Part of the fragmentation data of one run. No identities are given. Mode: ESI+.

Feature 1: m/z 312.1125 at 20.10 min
BEGIN PEAKS
> 312.109 : 999
> 140.051 : 276
> 167.053 : 49
> 293.202 : 33
> 201.045 : 27
> 254.155 : 27
> 174.057 : 25
> 240.033 : 23
> 114.048 : 21
> 91.051 : 20
> 112.006 : 18
> 251.006 : 18
> 266.174 : 18
> 133.046 : 16
> 276.209 : 15
> 270.129 : 14
> 217.982 : 14
> 107.074 : 13
> 134.056 : 13
> 292.940 : 12
> 283.163 : 11
> 292.142 : 11
END PEAKS

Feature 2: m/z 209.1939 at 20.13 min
BEGIN PEAKS
> 115.051 : 999
> 107.080 : 679
> 121.094 : 585
> 109.101 : 500
> 95.080 : 304
> 97.091 : 297
> 91.051 : 281
> 153.077 : 273
> 115.152 : 203
> 105.046 : 86
> 95.004 : 62
END PEAKS

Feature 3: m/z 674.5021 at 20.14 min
BEGIN PEAKS
> 674.503 : 999
> 396.330 : 735
> 657.493 : 345
> 407.305 : 337
> 645.442 : 337
> 672.483 : 313
> 291.219 : 260
> 117.084 : 178
> 644.454 : 161
> 397.324 : 149
> 655.468 : 149
> 447.304 : 145
> 658.494 : 134
> 561.282 : 126
> 655.252 : 126
> 672.197 : 123
> 367.265 : 119
> 366.116 : 115
> 465.335 : 115
> 657.189 : 115
> 133.099 : 110
> 640.202 : 108
> 466.326 : 101
> 365.257 : 99
> 395.265 : 99
> 105.071 : 95
> 338.267 : 93
> 557.092 : 90
> 621.390 : 90
> 639.444 : 90
> 357.146 : 88
> 656.511 : 88
> 334.199 : 86
> 373.772 : 86
> 445.102 : 86
> 503.382 : 86
END PEAKS

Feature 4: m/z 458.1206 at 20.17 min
BEGIN PEAKS
> 440.109 : 999
> 285.078 : 676
> 458.115 : 385
> 441.110 : 375
> 297.072 : 254
> 267.062 : 233
> 442.117 : 99
> 279.059 : 98
> 286.073 : 80
> 298.077 : 58
> 173.060 : 54
> 423.309 : 47
END PEAKS

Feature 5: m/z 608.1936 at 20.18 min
BEGIN PEAKS
> 311.065 : 999
> 590.173 : 745
> 297.073 : 673
> 591.173 : 423
> 547.170 : 381
> 605.412 : 351
> 551.189 : 326
> 285.099 : 322
> 606.319 : 322
> 370.085 : 296
> 355.260 : 271
> 123.162 : 250
> 458.305 : 237
> 572.171 : 237
> 397.293 : 233
> 263.239 : 229
> 353.193 : 224
> 348.896 : 220
> 480.110 : 220
> 302.157 : 216
> 511.393 : 216
> 321.229 : 212
> 592.186 : 212
> 339.320 : 203
> 95.094 : 199
> 130.032 : 195
> 368.285 : 195
> 397.090 : 195
> 113.058 : 190
> 261.153 : 190
> 337.141 : 190
> 559.349 : 190
> 173.098 : 186
> 213.056 : 186
> 328.081 : 186
> 518.373 : 186
END PEAKS

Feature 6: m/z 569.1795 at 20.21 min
BEGIN PEAKS
> 273.109 : 999
> 173.059 : 919
> 537.161 : 418
> 567.230 : 293
> 285.099 : 282
> 274.119 : 273
> 201.046 : 258
> 431.227 : 225
> 297.066 : 205
> 434.288 : 190
> 338.100 : 187
> 521.130 : 178
> 358.259 : 175
> 567.453 : 172
> 487.283 : 169
> 553.189 : 160
> 149.080 : 157
> 120.076 : 154
> 500.374 : 154
> 538.151 : 151
> 566.397 : 151
> 145.061 : 145
> 291.168 : 145
> 321.980 : 145
> 146.100 : 142
> 275.129 : 142
> 407.020 : 142
> 117.070 : 139
> 316.115 : 139
> 507.128 : 139
> 460.235 : 136
> 287.106 : 133
> 435.317 : 130
> 492.234 : 130
> 282.164 : 127
> 351.098 : 127
END PEAKS

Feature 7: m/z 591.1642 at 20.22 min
BEGIN PEAKS
> 295.090 : 999
> 589.392 : 404
> 296.093 : 301
> 591.164 : 235
> 361.736 : 94
> 531.294 : 84
> 439.278 : 75
> 321.172 : 71
> 354.279 : 67
> 359.256 : 67
> 297.100 : 66
> 582.122 : 65
> 279.207 : 63
> 478.166 : 62
> 289.067 : 61
> 575.163 : 60
> 588.365 : 58
> 337.225 : 57
> 467.272 : 57
> 142.098 : 55
> 247.084 : 55
> 254.087 : 55
> 282.289 : 55
> 449.303 : 55
> 457.156 : 55
> 507.079 : 55
> 363.422 : 53
> 553.734 : 53
> 389.186 : 52
> 505.496 : 52
> 512.139 : 52
> 532.071 : 52
> 312.097 : 51
> 339.261 : 51
> 417.218 : 51
> 451.237 : 51
END PEAKS

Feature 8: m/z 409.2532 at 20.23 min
BEGIN PEAKS
> 357.276 : 999
> 349.237 : 161
> 382.111 : 145
> 299.204 : 142
> 383.108 : 131
> 130.057 : 130
> 105.069 : 129
> 391.221 : 128
> 358.268 : 98
> 131.085 : 84
> 317.209 : 83
> 119.082 : 65
> 363.254 : 57
> 91.045 : 56
> 363.022 : 56
> 281.192 : 55
> 289.228 : 55
> 384.014 : 51
> 275.196 : 50
> 297.066 : 48
> 371.317 : 48
> 263.179 : 47
> 343.243 : 47
> 375.256 : 47
> 257.195 : 45
> 115.048 : 44
> 356.975 : 44
> 133.091 : 43
> 392.083 : 41
END PEAKS

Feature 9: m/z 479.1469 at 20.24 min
BEGIN PEAKS
> 240.076 : 999
> 241.074 : 204
> 477.144 : 145
> 463.280 : 126
> 307.057 : 112
> 109.096 : 103
> 365.313 : 103
> 99.039 : 77
> 293.084 : 74
> 378.297 : 65
> 143.114 : 64
> 198.052 : 63
> 398.325 : 63
> 298.093 : 60
> 465.244 : 60
> 221.055 : 59
> 347.140 : 59
> 399.227 : 59
> 427.293 : 59
> 165.101 : 58
> 239.058 : 58
> 225.049 : 57
> 314.210 : 57
> 296.073 : 55
> 299.275 : 54
> 477.404 : 54
> 197.050 : 53
> 161.116 : 52
> 407.294 : 52
> 459.402 : 52
> 274.229 : 50
> 128.072 : 49
> 343.082 : 49
> 366.149 : 49
> 372.211 : 49
> 400.017 : 48
END PEAKS

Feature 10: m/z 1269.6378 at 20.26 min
BEGIN PEAKS
> 300.190 : 999
> 1269.650 : 915
> 459.127 : 724
> 857.386 : 630
> 282.180 : 354
> 558.192 : 347
> 399.260 : 276
> 301.189 : 237
> 858.381 : 212
> 970.468 : 195
> 460.145 : 162
> 871.381 : 145
> 971.470 : 145
> 559.205 : 145
> 400.264 : 85
> 942.451 : 85
> 413.271 : 80
> 672.279 : 79
> 671.269 : 76
> 414.268 : 76
> 1242.626 : 58
> 832.340 : 57
> 972.482 : 57
> 646.181 : 56
> 302.210 : 56
> 872.395 : 55
> 477.143 : 53
> 572.210 : 50
> 786.591 : 49
> 875.377 : 49
> 943.493 : 48
> 873.395 : 45
> 829.377 : 44
> 830.390 : 44
> 381.246 : 43
> 338.202 : 42
END PEAKS

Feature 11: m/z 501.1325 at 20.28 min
BEGIN PEAKS
> 263.068 : 999
> 410.199 : 971
> 262.058 : 888
> 368.274 : 832
> 463.308 : 791
> 499.292 : 791
> 279.070 : 777
> 335.086 : 749
> 117.089 : 722
> 263.139 : 680
> 459.313 : 680
> 466.366 : 680
> 383.423 : 666
> 386.224 : 666
> 437.234 : 666
> 451.119 : 666
> 283.142 : 652
> 324.126 : 624
> 422.161 : 624
> 305.246 : 610
> 481.273 : 597
> 499.148 : 597
> 387.224 : 583
> 486.258 : 583
> 111.082 : 569
> 155.155 : 569
> 435.228 : 555
> 339.113 : 541
> 413.301 : 541
> 414.351 : 541
> 416.302 : 541
> 465.244 : 541
> 253.089 : 527
> 327.197 : 527
> 450.202 : 527
> 293.066 : 513
END PEAKS

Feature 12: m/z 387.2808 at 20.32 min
BEGIN PEAKS
> 369.275 : 999
> 370.283 : 237
> 337.252 : 176
> 387.283 : 110
> 105.068 : 88
> 319.238 : 66
> 371.281 : 64
> 338.256 : 53
> 107.083 : 42
END PEAKS

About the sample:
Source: Bacteria (unidentified marine isolate)
Acquired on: micrOTOF-Q II
Preparation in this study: Cultures in A1 liquid medium extracted with ethyl acetate; reverse phase C18 LC-MS on micrOTOF-Q II, electrospray positive mode.
Study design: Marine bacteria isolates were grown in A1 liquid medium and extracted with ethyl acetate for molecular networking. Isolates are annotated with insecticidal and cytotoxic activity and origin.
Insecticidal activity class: B
Material: bacterial culture extract
Extract: ethyl acetate
Method: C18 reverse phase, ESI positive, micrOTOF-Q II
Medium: A1 liquid medium
Title: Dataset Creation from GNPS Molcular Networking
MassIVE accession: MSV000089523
